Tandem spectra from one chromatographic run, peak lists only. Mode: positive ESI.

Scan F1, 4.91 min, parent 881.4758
ms2 <- data.frame(MZ = c(105.8549, 128.1041, 130.9828, 134.0959, 162.0860, 199.1458, 217.1532, 244.1331, 245.1368, 262.1476, 275.1743, 285.3388, 293.1771, 318.1626, 319.1988, 358.2077, 373.2148, 404.2015, 422.2114, 431.2345, 440.1985, 509.2663, 510.8933, 513.3035, 638.3508, 639.3625, 655.3661, 665.3644, 698.3398, 721.7502, 799.4639, 815.5308, 829.7427, 837.8851, 879.4965, 881.4846),
  intensity = c(35, 31, 32, 95, 31, 92, 55, 869, 159, 79, 51, 36, 33, 49, 31, 35, 39, 39, 108, 40, 33, 36, 31, 53, 42, 53, 34, 40, 32, 32, 53, 36, 32, 33, 46, 999))

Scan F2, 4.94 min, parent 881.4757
ms2 <- data.frame(MZ = c(100.1132, 109.0605, 134.0961, 171.1497, 199.2400, 204.0694, 236.1919, 244.1332, 245.1363, 246.1403, 258.1438, 262.1470, 267.1156, 276.1861, 331.1854, 344.2551, 367.1461, 370.0383, 400.2324, 422.2142, 424.2119, 460.7150, 464.2479, 513.2986, 536.2733, 591.3418, 622.2959, 637.2023, 638.3635, 639.3583, 650.4161, 683.3284, 734.4130, 818.4922, 835.2200, 881.4819),
  intensity = c(31, 32, 66, 35, 38, 32, 36, 754, 121, 34, 57, 42, 39, 35, 59, 51, 36, 31, 46, 149, 38, 32, 36, 59, 39, 37, 35, 33, 92, 37, 32, 43, 44, 43, 39, 999))

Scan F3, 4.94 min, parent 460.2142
ms2 <- data.frame(MZ = c(134.0939, 165.0689, 182.0629, 209.1205, 216.1376, 227.2620, 230.1269, 240.9592, 242.1344, 244.1420, 252.1859, 294.1387, 301.1540, 318.6741, 339.0906, 346.6544, 350.8810, 354.8621, 364.6739, 372.1697, 373.1916, 378.7014, 382.2298, 396.1582, 399.1900, 404.9720, 414.2269, 419.2113, 419.7167, 420.2101, 421.2142, 428.2184, 428.7143, 451.2264, 453.2153, 460.2182),
  intensity = c(70, 89, 66, 66, 67, 66, 66, 66, 75, 75, 81, 90, 77, 77, 78, 92, 72, 90, 72, 86, 78, 78, 81, 67, 77, 73, 72, 92, 73, 67, 87, 254, 69, 93, 73, 999))

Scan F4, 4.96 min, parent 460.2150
ms2 <- data.frame(MZ = c(134.0941, 180.9930, 194.1105, 246.0142, 248.0879, 298.1349, 316.1602, 320.1606, 323.1442, 323.6524, 331.1345, 341.6615, 344.1920, 346.1108, 347.0073, 348.1649, 363.1152, 364.1702, 364.6678, 374.1838, 375.1622, 407.7717, 414.8465, 417.1031, 428.2167, 428.7229, 429.2210, 431.2382, 431.3010, 431.7219, 438.2420, 440.2481, 443.2260, 453.2228, 458.2551, 460.2194),
  intensity = c(90, 36, 33, 39, 33, 36, 37, 37, 40, 34, 34, 36, 42, 38, 36, 38, 35, 60, 97, 40, 34, 44, 46, 37, 267, 183, 68, 43, 36, 34, 36, 38, 46, 96, 34, 999))

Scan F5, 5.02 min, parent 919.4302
ms2 <- data.frame(MZ = c(158.9596, 182.1166, 226.9531, 229.9096, 242.9308, 288.9096, 319.1432, 328.9619, 429.9542, 438.1881, 499.1674, 506.8529, 514.3036, 522.8640, 528.2151, 546.2120, 594.2972, 613.3627, 646.3065, 677.9744, 678.0637, 679.0071, 698.3079, 727.3635, 763.7005, 776.7397, 778.2212, 789.9931, 790.8179, 799.6902, 805.3502, 808.5214, 827.1934, 837.5967, 844.7188, 849.4332),
  intensity = c(343, 401, 696, 401, 392, 372, 450, 343, 353, 362, 353, 401, 372, 372, 362, 500, 362, 460, 362, 529, 401, 372, 353, 353, 411, 362, 362, 999, 353, 411, 421, 392, 519, 382, 362, 362))

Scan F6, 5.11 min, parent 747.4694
ms2 <- data.frame(MZ = c(107.9702, 213.1660, 226.9502, 227.1062, 326.2499, 337.2209, 357.0023, 406.2466, 414.7052, 424.8900, 436.2766, 444.1613, 447.2619, 451.3281, 453.2198, 453.2918, 498.3083, 545.7846, 547.3292, 551.2048, 584.7599, 603.2966, 622.3211, 632.6997, 633.8615, 634.9341, 639.0023, 641.4242, 659.8904, 667.0255, 669.9170, 672.2574, 672.3193, 682.7567, 743.4075, 747.4739),
  intensity = c(71, 55, 48, 67, 75, 47, 66, 47, 53, 47, 68, 66, 52, 50, 53, 65, 66, 68, 56, 48, 71, 70, 50, 65, 52, 72, 56, 67, 60, 73, 50, 58, 47, 57, 52, 999))

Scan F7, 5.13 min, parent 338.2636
ms2 <- data.frame(MZ = c(133.0657, 133.9832, 135.0772, 176.0661, 179.0625, 187.1104, 204.1062, 215.9377, 221.8080, 233.1403, 235.0920, 238.1592, 242.9369, 243.0734, 247.2893, 255.1777, 259.1270, 263.1431, 263.1932, 265.0172, 271.1622, 271.9361, 272.8722, 279.9622, 291.1224, 295.1222, 296.1247, 299.2285, 300.9453, 301.0212, 314.0760, 318.8729, 323.1978, 336.2199, 336.2747, 338.2662),
  intensity = c(59, 53, 66, 48, 52, 71, 45, 61, 52, 58, 52, 58, 58, 62, 55, 62, 62, 52, 52, 48, 55, 57, 44, 87, 62, 47, 53, 45, 63, 63, 54, 49, 54, 47, 49, 999))

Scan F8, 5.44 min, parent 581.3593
ms2 <- data.frame(MZ = c(125.0969, 160.0704, 174.0309, 179.0678, 197.8406, 243.1199, 249.0856, 262.2094, 275.2011, 327.8509, 329.8681, 363.2971, 370.1127, 382.1399, 406.1176, 418.1766, 433.1576, 509.3060, 515.2333, 523.2366, 530.8110, 543.2807, 555.2291, 565.2919, 567.7294, 577.3956, 578.5026, 579.3290, 581.3642),
  intensity = c(114, 114, 114, 114, 104, 112, 119, 112, 94, 127, 117, 99, 193, 117, 102, 97, 102, 92, 94, 102, 130, 102, 109, 107, 109, 94, 64, 94, 999))

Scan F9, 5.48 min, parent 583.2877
ms2 <- data.frame(MZ = c(128.0657, 140.9637, 147.0288, 147.0770, 151.0347, 201.1573, 219.9625, 220.0157, 244.1543, 247.1423, 279.0972, 301.2077, 313.0647, 319.0826, 332.2471, 347.1964, 353.6633, 361.1120, 390.1525, 396.8950, 407.2133, 419.1743, 422.7469, 453.2023, 454.2154, 459.6816, 514.1229, 515.3148, 532.1922, 537.8353, 539.8355, 543.8888, 563.2908, 567.2415, 581.3749, 583.2927),
  intensity = c(36, 50, 33, 39, 44, 38, 35, 33, 38, 35, 34, 35, 36, 38, 38, 48, 35, 39, 34, 43, 35, 53, 34, 37, 46, 36, 33, 56, 38, 35, 34, 36, 40, 35, 47, 999))

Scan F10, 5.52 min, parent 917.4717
ms2 <- data.frame(MZ = c(149.9556, 158.9620, 226.9469, 233.1372, 343.0890, 389.2160, 397.1407, 432.1891, 522.3131, 560.2909, 565.9600, 589.0932, 595.3112, 627.3293, 633.1694, 657.6625, 657.9739, 677.9725, 678.9938, 680.3347, 759.2026, 763.4470, 768.4698, 778.7314, 781.8165, 789.9828, 790.9971, 823.7051, 853.4884, 853.5613, 854.4971, 855.5101, 888.4927, 908.2770, 915.5424, 917.4792),
  intensity = c(265, 321, 314, 314, 342, 377, 245, 245, 265, 398, 342, 265, 293, 391, 265, 251, 259, 678, 245, 265, 265, 259, 265, 335, 398, 531, 230, 349, 999, 272, 321, 321, 335, 251, 272, 384))

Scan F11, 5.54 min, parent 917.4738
ms2 <- data.frame(MZ = c(139.0377, 226.9490, 230.9123, 263.1255, 292.1011, 339.1821, 350.1985, 377.2813, 378.2212, 380.1936, 439.0673, 501.1432, 557.1865, 602.2015, 616.7431, 628.7807, 640.7482, 654.3657, 657.9894, 729.0172, 738.4504, 768.4535, 769.4302, 788.5137, 789.9996, 797.7889, 798.8010, 813.0542, 829.8909, 853.4793, 854.4883, 856.4995, 870.3702, 883.7895, 906.4311, 917.4860),
  intensity = c(156, 123, 136, 146, 117, 130, 221, 143, 130, 152, 143, 152, 120, 143, 152, 149, 126, 140, 182, 120, 130, 120, 126, 188, 159, 133, 140, 136, 120, 999, 318, 169, 120, 130, 120, 435))

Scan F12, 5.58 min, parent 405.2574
ms2 <- data.frame(MZ = c(95.0508, 109.1002, 112.0717, 136.0599, 145.0978, 166.0703, 195.1353, 203.0220, 213.1632, 214.9246, 249.0893, 250.9395, 266.0522, 269.1055, 274.1068, 281.0393, 298.8953, 306.2787, 310.2303, 322.8659, 325.1225, 325.2194, 327.7688, 331.8997, 333.6712, 343.3294, 364.1595, 365.1748, 371.6509, 376.2739, 380.9048, 387.0150, 402.2020, 402.2363, 402.7401, 403.2777),
  intensity = c(511, 500, 523, 607, 440, 523, 488, 583, 607, 595, 523, 642, 619, 428, 547, 500, 476, 464, 762, 440, 642, 464, 440, 488, 619, 571, 428, 452, 702, 476, 488, 690, 476, 607, 535, 999))

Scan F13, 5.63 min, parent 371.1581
ms2 <- data.frame(MZ = c(82.8818, 91.0600, 135.1261, 157.0164, 169.0325, 171.0098, 173.1163, 197.0330, 206.1244, 219.1875, 230.8886, 232.9524, 245.2225, 269.2753, 272.1730, 291.1909, 293.1298, 293.1877, 295.1707, 300.8976, 312.1154, 322.8480, 327.2015, 330.1039, 335.2471, 336.3958, 338.0841, 345.2100, 347.2157, 354.3829, 368.2495, 368.2762, 369.1398, 369.2974, 371.1617),
  intensity = c(68, 63, 68, 77, 63, 73, 73, 78, 82, 73, 73, 75, 73, 162, 68, 61, 77, 99, 70, 73, 65, 65, 106, 68, 66, 84, 63, 89, 68, 77, 71, 70, 84, 120, 999))

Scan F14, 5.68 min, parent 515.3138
ms2 <- data.frame(MZ = c(109.0607, 155.0427, 161.1325, 163.1723, 177.1057, 179.0150, 179.0842, 185.0423, 203.0503, 226.9512, 247.1709, 272.9023, 288.9201, 313.2750, 333.1733, 338.8932, 350.1400, 354.8925, 362.1571, 391.2821, 433.1255, 447.2747, 455.7953, 468.7850, 470.1130, 477.2114, 479.2524, 494.9533, 497.2315, 497.3780, 498.4348, 508.7684, 512.2980, 513.2452, 513.3029, 515.3189),
  intensity = c(62, 64, 65, 61, 57, 66, 66, 66, 52, 55, 55, 77, 51, 51, 49, 58, 51, 73, 53, 53, 56, 60, 60, 51, 62, 78, 55, 57, 51, 57, 53, 68, 51, 58, 96, 999))

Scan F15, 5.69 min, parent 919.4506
ms2 <- data.frame(MZ = c(159.0753, 297.1535, 371.1727, 446.8750, 470.2943, 476.1296, 478.1465, 515.3067, 516.3251, 527.3335, 531.2617, 601.5435, 609.2896, 623.2054, 649.8282, 657.7762, 675.6365, 675.9572, 687.3197, 689.5179, 709.3373, 720.5859, 754.4687, 757.3466, 764.5322, 768.2618, 771.0111, 790.0009, 826.2104, 826.3705, 835.5085, 840.9647, 847.8344, 890.9758, 916.3392, 919.4575),
  intensity = c(363, 314, 280, 328, 265, 321, 272, 259, 321, 251, 259, 259, 321, 314, 286, 307, 251, 321, 307, 447, 251, 265, 259, 335, 321, 405, 300, 259, 251, 307, 259, 286, 293, 363, 251, 999))

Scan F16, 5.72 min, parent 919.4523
ms2 <- data.frame(MZ = c(129.9849, 251.2042, 298.1044, 323.1268, 339.1862, 369.1931, 377.1389, 390.2710, 429.0968, 465.1683, 469.3581, 515.3350, 523.2468, 677.9674, 678.9767, 723.7997, 735.1996, 739.4468, 787.3976, 789.9798, 790.9888, 853.4875, 855.5349, 858.3894, 873.4329, 892.4552, 911.7966, 916.4715, 917.2018, 917.4625, 919.4584),
  intensity = c(115, 125, 102, 131, 118, 136, 125, 93, 120, 93, 99, 91, 120, 168, 93, 93, 128, 93, 104, 214, 80, 166, 104, 102, 123, 107, 128, 96, 69, 93, 999))

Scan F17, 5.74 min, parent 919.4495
ms2 <- data.frame(MZ = c(158.9621, 267.0557, 279.1704, 302.8922, 348.1910, 366.2658, 371.1681, 389.8618, 455.9434, 463.2170, 472.2333, 498.1720, 511.1899, 515.3103, 543.9540, 574.2064, 577.3101, 592.0242, 616.3679, 617.3910, 622.3505, 623.2245, 677.2970, 677.9862, 703.3073, 732.3849, 748.0261, 789.9905, 795.0992, 796.7048, 835.3923, 838.8931, 879.4733, 902.8463, 916.5790, 919.4577),
  intensity = c(69, 73, 68, 66, 84, 73, 76, 60, 61, 60, 65, 69, 94, 61, 61, 61, 60, 65, 69, 69, 76, 60, 66, 68, 66, 60, 89, 92, 81, 63, 63, 61, 73, 81, 69, 999))

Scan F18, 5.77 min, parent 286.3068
ms2 <- data.frame(MZ = c(66.9788, 126.0023, 131.0027, 134.1031, 135.0311, 147.0293, 149.0139, 149.0749, 153.1725, 156.0372, 156.0576, 158.0285, 160.1335, 173.0087, 175.1986, 178.0602, 178.9988, 191.0206, 204.0893, 233.1101, 239.2325, 245.0541, 266.1454, 267.1539, 268.1593, 272.0775, 275.1156, 275.1500, 276.1696, 277.0731, 284.2959, 286.3082),
  intensity = c(72, 52, 81, 53, 56, 165, 115, 74, 93, 136, 69, 127, 63, 52, 66, 53, 60, 59, 74, 63, 56, 69, 999, 90, 93, 53, 66, 375, 97, 55, 99, 289))

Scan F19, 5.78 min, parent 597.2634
ms2 <- data.frame(MZ = c(139.1176, 193.0586, 229.1710, 261.1346, 272.1432, 278.2105, 331.2833, 339.1567, 345.1419, 385.2042, 441.3516, 452.1570, 487.1771, 495.0901, 503.3735, 506.3738, 509.2370, 519.2121, 527.3124, 527.7747, 528.3272, 539.7667, 542.2198, 542.7899, 547.0032, 548.2885, 551.2981, 580.4752, 582.2490, 582.3082, 582.6972, 583.2474, 594.3800, 595.2577, 595.3410, 597.2711),
  intensity = c(114, 80, 81, 81, 72, 95, 70, 111, 72, 81, 77, 75, 72, 75, 81, 80, 109, 81, 236, 81, 139, 91, 73, 81, 91, 77, 72, 75, 215, 95, 73, 109, 129, 121, 163, 999))

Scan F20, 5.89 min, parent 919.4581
ms2 <- data.frame(MZ = c(131.0852, 226.9440, 311.2576, 371.1559, 395.2950, 407.1131, 423.0130, 447.0047, 470.1856, 532.1969, 538.7912, 566.9524, 585.2551, 627.3295, 636.6144, 644.3298, 677.9677, 678.0687, 683.3489, 687.3082, 731.3995, 734.4056, 767.1523, 778.3209, 789.9924, 790.9827, 795.2617, 803.3577, 803.5156, 830.7340, 841.0209, 850.0711, 854.8296, 873.4552, 915.5006, 917.5034),
  intensity = c(757, 661, 644, 387, 757, 661, 580, 629, 838, 580, 564, 564, 789, 661, 629, 725, 564, 629, 693, 612, 564, 629, 629, 709, 435, 999, 564, 661, 629, 838, 629, 693, 596, 822, 596, 870))

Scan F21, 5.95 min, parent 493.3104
ms2 <- data.frame(MZ = c(95.0857, 119.0901, 125.1325, 131.0920, 155.1788, 165.0893, 185.1746, 199.0462, 199.2090, 211.0790, 239.2368, 240.2393, 241.2433, 257.2469, 258.2509, 313.2719, 314.2770, 315.0396, 315.2785, 324.3008, 331.1599, 331.2840, 332.2846, 333.1329, 348.1724, 369.1812, 369.2232, 382.1557, 383.1576, 393.2364, 397.2281, 416.3395, 438.7089, 462.0570, 475.3327, 493.3136),
  intensity = c(55, 67, 63, 72, 61, 60, 71, 56, 67, 59, 601, 173, 63, 337, 61, 999, 253, 55, 103, 64, 57, 899, 220, 55, 76, 84, 55, 55, 60, 56, 69, 60, 64, 67, 68, 173))

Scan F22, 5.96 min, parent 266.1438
ms2 <- data.frame(MZ = c(92.0518, 112.9887, 131.0058, 133.1115, 138.0219, 143.0028, 147.0306, 156.0364, 165.0406, 167.0278, 187.0450, 191.0205, 195.9641, 196.1396, 203.0271, 209.1260, 214.0760, 217.0327, 227.0248, 235.0400, 239.2395, 254.0820, 257.1363, 258.1393, 264.0331, 266.1459),
  intensity = c(53, 48, 129, 53, 68, 49, 216, 222, 51, 73, 64, 56, 47, 46, 57, 64, 48, 46, 69, 70, 47, 52, 59, 68, 61, 999))

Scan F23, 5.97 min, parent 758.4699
ms2 <- data.frame(MZ = c(170.9989, 173.0452, 219.0425, 266.1470, 275.1509, 276.0468, 291.0374, 309.0354, 347.1753, 347.6747, 355.2179, 375.8754, 384.1810, 423.7866, 431.2787, 431.7884, 432.7849, 453.1724, 505.5494, 512.3086, 512.8121, 513.3101, 513.8066, 514.3067, 514.8021, 515.2994, 516.2862, 516.3652, 516.8085, 531.2755, 588.1612, 635.3091, 725.9466, 744.3669, 755.5002, 758.4766),
  intensity = c(30, 31, 33, 65, 35, 30, 33, 30, 76, 33, 35, 33, 35, 31, 93, 39, 48, 33, 42, 999, 387, 170, 77, 32, 42, 64, 32, 29, 33, 55, 32, 50, 31, 34, 29, 71))

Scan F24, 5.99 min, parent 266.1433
ms2 <- data.frame(MZ = c(97.0242, 98.9804, 109.0980, 124.0354, 124.9925, 125.1349, 131.0038, 147.0302, 149.0118, 156.0350, 179.9800, 182.9986, 185.1152, 187.0807, 191.0221, 195.1358, 205.0343, 207.1999, 218.0456, 221.0326, 227.0235, 234.0378, 254.8698, 257.1408, 261.0510, 264.1209, 266.1465),
  intensity = c(48, 65, 46, 54, 46, 39, 82, 100, 40, 166, 41, 46, 56, 41, 38, 48, 49, 38, 41, 32, 43, 40, 56, 74, 41, 37, 999))

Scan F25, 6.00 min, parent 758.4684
ms2 <- data.frame(MZ = c(125.0659, 219.0252, 229.7558, 250.1109, 264.9203, 266.1454, 275.1523, 276.0539, 321.0481, 347.1724, 347.2190, 347.6716, 371.2644, 373.2225, 384.6927, 431.2848, 431.7961, 432.2863, 433.2080, 452.8047, 475.3176, 512.3079, 512.8139, 513.2189, 513.3139, 513.5280, 513.8134, 514.3046, 514.8146, 531.3438, 531.7889, 533.2722, 552.2517, 626.3585, 683.6564, 739.0082),
  intensity = c(24, 22, 33, 26, 23, 70, 26, 26, 31, 28, 23, 27, 29, 24, 31, 107, 41, 49, 24, 23, 34, 999, 450, 27, 219, 23, 70, 33, 42, 23, 23, 26, 27, 23, 23, 24))

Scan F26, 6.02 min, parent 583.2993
ms2 <- data.frame(MZ = c(116.9845, 121.1032, 159.0176, 162.9920, 197.0498, 201.0364, 227.1334, 239.2359, 257.0573, 259.0849, 299.0812, 299.2705, 311.0546, 362.2065, 365.1362, 413.1792, 425.3500, 450.0569, 499.2928, 507.9093, 515.3193, 516.3236, 517.3353, 518.3248, 523.3382, 537.2887, 538.3140, 557.9630, 565.2775, 580.3465, 581.2813, 581.3633, 583.2913),
  intensity = c(68, 97, 72, 97, 104, 97, 78, 78, 78, 87, 76, 85, 80, 85, 78, 97, 70, 91, 78, 47, 999, 311, 53, 55, 80, 64, 80, 68, 68, 70, 70, 97, 140))

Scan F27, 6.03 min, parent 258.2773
ms2 <- data.frame(MZ = c(89.1088, 103.0746, 109.1062, 119.0880, 120.8622, 123.1173, 127.0364, 131.1034, 139.0494, 178.9907, 203.1691, 216.9097, 219.1066, 226.1413, 228.1389, 237.1194, 239.1831, 241.1476, 256.2640, 256.3006, 258.2788),
  intensity = c(52, 41, 48, 48, 50, 45, 43, 57, 57, 44, 41, 40, 51, 43, 44, 54, 54, 49, 163, 368, 999))

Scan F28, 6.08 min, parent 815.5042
ms2 <- data.frame(MZ = c(115.0488, 183.1196, 185.0798, 239.1399, 269.1703, 286.1897, 299.0668, 300.9211, 309.2526, 325.1614, 351.2387, 401.1922, 406.2181, 412.8993, 449.2584, 481.0525, 487.3537, 492.3438, 515.3097, 619.4989, 637.3978, 646.2203, 653.4897, 662.4789, 671.2251, 673.2374, 683.2292, 690.3791, 693.4360, 724.2484, 779.8427, 788.1393, 811.4737, 813.3606, 813.4749, 815.5102),
  intensity = c(63, 71, 89, 63, 66, 76, 63, 66, 73, 76, 63, 63, 64, 69, 70, 70, 73, 73, 137, 76, 73, 70, 64, 66, 63, 79, 67, 66, 64, 63, 63, 67, 108, 80, 67, 999))

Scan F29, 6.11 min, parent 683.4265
ms2 <- data.frame(MZ = c(135.0611, 155.1143, 183.0980, 183.2057, 231.0152, 252.2078, 264.1950, 275.1975, 303.2211, 336.2601, 343.1259, 398.8916, 424.2130, 425.1890, 479.1470, 482.8655, 501.3615, 515.3263, 517.3451, 519.3658, 537.1111, 548.1249, 556.7497, 569.2889, 581.1365, 604.3835, 605.2526, 606.8105, 611.3189, 625.3622, 653.8357, 662.2944, 669.8596, 679.4774, 681.4537, 683.4293),
  intensity = c(71, 67, 51, 50, 51, 55, 62, 49, 68, 50, 62, 52, 52, 50, 51, 49, 50, 100, 58, 64, 52, 50, 49, 55, 54, 67, 57, 59, 54, 77, 50, 57, 54, 121, 62, 999))

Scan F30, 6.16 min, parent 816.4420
ms2 <- data.frame(MZ = c(165.0918, 187.1186, 191.1828, 207.0906, 235.1683, 235.1958, 243.9492, 248.2071, 257.1365, 287.1398, 288.1557, 313.2725, 329.1675, 351.1380, 373.2837, 390.1888, 390.6558, 391.2161, 485.6989, 489.3810, 493.2671, 565.9625, 583.2925, 617.2325, 620.4304, 624.3425, 633.1646, 652.2491, 655.3734, 665.3605, 713.4273, 720.3923, 803.4985, 813.4617, 814.5121, 816.4477),
  intensity = c(50, 60, 72, 49, 47, 50, 47, 49, 46, 45, 45, 54, 49, 49, 61, 98, 46, 50, 48, 56, 47, 60, 46, 57, 46, 48, 48, 54, 79, 47, 55, 46, 47, 63, 113, 999))

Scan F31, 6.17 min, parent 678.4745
ms2 <- data.frame(MZ = c(163.1568, 167.9757, 183.1384, 219.0456, 237.2174, 247.2048, 252.1352, 257.1365, 271.1492, 278.2036, 285.0899, 291.2277, 301.2077, 307.1180, 314.2841, 323.2265, 410.8234, 415.2033, 435.2229, 441.6982, 453.2998, 491.5184, 495.3376, 495.3731, 510.2498, 517.3180, 519.3340, 542.8219, 584.7785, 588.1085, 612.2393, 645.4213, 646.9135, 664.4010, 675.4232, 678.4691),
  intensity = c(768, 707, 599, 661, 569, 799, 645, 584, 645, 569, 630, 738, 599, 630, 645, 615, 845, 799, 768, 999, 599, 615, 553, 645, 599, 584, 584, 584, 553, 661, 707, 615, 630, 661, 738, 999))

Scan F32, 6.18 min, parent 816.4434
ms2 <- data.frame(MZ = c(131.0534, 166.0779, 199.1081, 200.9600, 216.9275, 257.1112, 263.1483, 284.0327, 287.1856, 311.1455, 328.1794, 332.2874, 352.9456, 379.2634, 390.1900, 441.2889, 446.8326, 528.3161, 538.2429, 554.8550, 598.1801, 656.4443, 679.3518, 691.4051, 694.3568, 713.4236, 732.1808, 749.2571, 749.7093, 756.1964, 758.1183, 768.2349, 813.4908, 814.4974, 814.5538, 816.4517),
  intensity = c(26, 26, 26, 26, 28, 28, 31, 30, 28, 27, 27, 27, 26, 25, 44, 28, 25, 26, 33, 28, 34, 26, 26, 29, 36, 28, 30, 28, 27, 28, 26, 26, 93, 48, 48, 999))

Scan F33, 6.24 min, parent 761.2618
ms2 <- data.frame(MZ = c(137.0995, 212.1040, 225.1134, 226.9431, 233.1225, 288.9303, 289.1163, 307.0663, 313.9778, 325.2373, 335.2057, 357.9808, 363.1310, 384.1936, 398.1241, 473.2377, 474.2556, 484.8755, 495.2543, 502.2405, 504.3388, 514.2302, 536.2775, 538.2333, 545.3154, 550.3271, 554.8928, 593.2720, 607.2902, 618.2969, 649.3183, 650.4016, 757.9929, 758.4901, 759.4585, 761.2681),
  intensity = c(85, 90, 85, 81, 79, 105, 83, 96, 85, 90, 88, 88, 88, 85, 90, 85, 85, 83, 83, 101, 85, 81, 90, 88, 79, 81, 87, 88, 101, 98, 345, 87, 85, 87, 122, 999))

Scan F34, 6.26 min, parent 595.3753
ms2 <- data.frame(MZ = c(97.0281, 111.0396, 142.9412, 161.0969, 170.0922, 171.0645, 175.1591, 177.1267, 215.1316, 217.0652, 233.1921, 242.1283, 242.9278, 243.9431, 246.1205, 250.1580, 277.1924, 281.1524, 285.1237, 287.1468, 349.2019, 349.8939, 366.9022, 378.9029, 400.1926, 440.7162, 448.7527, 509.2758, 551.2092, 562.8096, 582.2024, 584.2112, 592.4377, 592.5298, 593.3824, 595.3813),
  intensity = c(16, 16, 16, 17, 17, 21, 23, 16, 16, 18, 17, 17, 31, 20, 21, 19, 17, 16, 16, 19, 19, 18, 22, 19, 17, 17, 17, 23, 17, 19, 17, 17, 18, 28, 30, 999))

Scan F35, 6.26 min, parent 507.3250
ms2 <- data.frame(MZ = c(142.0622, 155.0658, 171.0624, 177.0870, 188.0672, 189.1631, 202.0843, 224.2630, 227.1210, 230.1048, 243.1213, 259.1253, 266.2109, 275.1090, 293.9818, 295.2182, 315.2341, 368.1803, 380.1667, 381.1863, 382.0120, 387.2456, 421.1694, 421.2198, 422.3995, 439.2553, 442.1880, 443.1784, 455.2427, 467.8113, 468.2268, 475.4086, 485.1599, 497.1822, 505.3067, 507.3276),
  intensity = c(26, 59, 81, 24, 25, 27, 34, 35, 21, 23, 24, 22, 22, 23, 24, 21, 27, 23, 24, 29, 24, 23, 25, 114, 22, 31, 29, 28, 31, 25, 21, 33, 26, 28, 21, 999))

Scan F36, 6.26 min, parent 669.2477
ms2 <- data.frame(MZ = c(132.9832, 159.0751, 175.0248, 217.0505, 269.0921, 300.1072, 357.2052, 363.2520, 372.7113, 375.1818, 376.8488, 383.2304, 393.1971, 399.1225, 401.2204, 456.3133, 481.2271, 490.1917, 491.2229, 497.2310, 518.1923, 535.2007, 537.2563, 539.2238, 552.9626, 553.2385, 554.2454, 554.3193, 567.2193, 582.0872, 582.2452, 583.2460, 595.2227, 660.3248, 667.2375, 669.2551),
  intensity = c(67, 83, 69, 64, 60, 71, 61, 80, 74, 66, 77, 61, 70, 61, 120, 61, 102, 60, 63, 60, 64, 64, 89, 64, 70, 179, 128, 87, 362, 64, 330, 124, 87, 69, 136, 999))

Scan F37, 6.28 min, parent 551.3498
ms2 <- data.frame(MZ = c(111.0416, 142.0930, 156.0974, 157.0810, 175.1433, 183.0955, 188.0699, 213.1107, 215.0936, 249.2021, 282.8701, 286.9174, 287.1419, 288.1491, 301.1216, 303.1520, 309.2422, 312.2697, 321.0480, 333.6744, 361.9295, 369.0208, 405.2643, 416.8434, 419.1909, 425.2116, 426.2158, 434.7583, 440.2693, 465.2466, 489.2492, 502.2177, 515.9207, 537.0007, 549.4445, 551.3551),
  intensity = c(62, 34, 28, 27, 27, 34, 39, 27, 46, 42, 27, 27, 34, 32, 41, 33, 27, 31, 31, 36, 27, 29, 28, 31, 31, 34, 28, 46, 36, 60, 45, 31, 31, 28, 31, 999))

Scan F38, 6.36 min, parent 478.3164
ms2 <- data.frame(MZ = c(113.0321, 117.0532, 131.0921, 133.1071, 215.0177, 258.2515, 296.1249, 308.2457, 340.3009, 341.1715, 353.1585, 359.2239, 367.6687, 368.1878, 370.1914, 391.1911, 405.1561, 407.1052, 407.3100, 429.9254, 432.8558, 434.2514, 437.2181, 437.2472, 439.2510, 442.7907, 449.2804, 450.1575, 450.2897, 454.1732, 458.8545, 461.2823, 468.2288, 475.3291, 476.3218, 478.3207),
  intensity = c(18, 15, 17, 17, 19, 15, 14, 16, 15, 14, 17, 16, 16, 15, 14, 15, 14, 15, 14, 18, 17, 40, 18, 14, 16, 14, 14, 15, 21, 16, 17, 14, 15, 38, 24, 999))

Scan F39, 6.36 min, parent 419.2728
ms2 <- data.frame(MZ = c(90.9061, 97.0379, 113.0258, 123.0753, 170.1492, 204.1063, 223.0071, 255.0825, 277.1161, 293.1330, 299.6764, 303.1312, 324.1862, 341.1899, 347.1669, 348.2542, 351.8993, 359.1522, 361.1689, 363.2140, 363.6617, 364.2235, 365.2155, 365.2459, 393.8681, 397.2955, 410.7325, 413.2190, 416.7133, 417.1318, 419.2747),
  intensity = c(40, 43, 51, 43, 45, 52, 45, 32, 39, 52, 45, 46, 45, 41, 32, 32, 37, 38, 34, 36, 44, 42, 38, 48, 34, 36, 56, 49, 32, 42, 999))

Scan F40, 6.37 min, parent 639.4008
ms2 <- data.frame(MZ = c(193.0806, 200.1004, 226.9471, 276.1893, 287.1501, 295.2352, 299.0704, 314.2856, 350.8921, 359.1711, 371.1569, 459.2937, 469.2757, 469.3490, 477.3151, 483.2462, 491.3642, 494.8331, 497.3063, 501.1122, 506.8170, 511.3204, 556.7875, 558.2723, 562.2761, 566.0148, 568.8401, 633.7910, 637.3529, 639.4083),
  intensity = c(68, 67, 74, 81, 87, 100, 91, 94, 83, 98, 65, 74, 68, 65, 81, 78, 67, 76, 68, 72, 78, 80, 85, 85, 111, 67, 102, 72, 89, 999))

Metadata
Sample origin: Cyanobacteria
Instrument: maXis
Preparation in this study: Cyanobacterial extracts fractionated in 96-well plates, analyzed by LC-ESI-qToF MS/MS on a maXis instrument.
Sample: method: LC-ESI-qToF MS/MS, maXis
Study: Cyanobacteria
Accession: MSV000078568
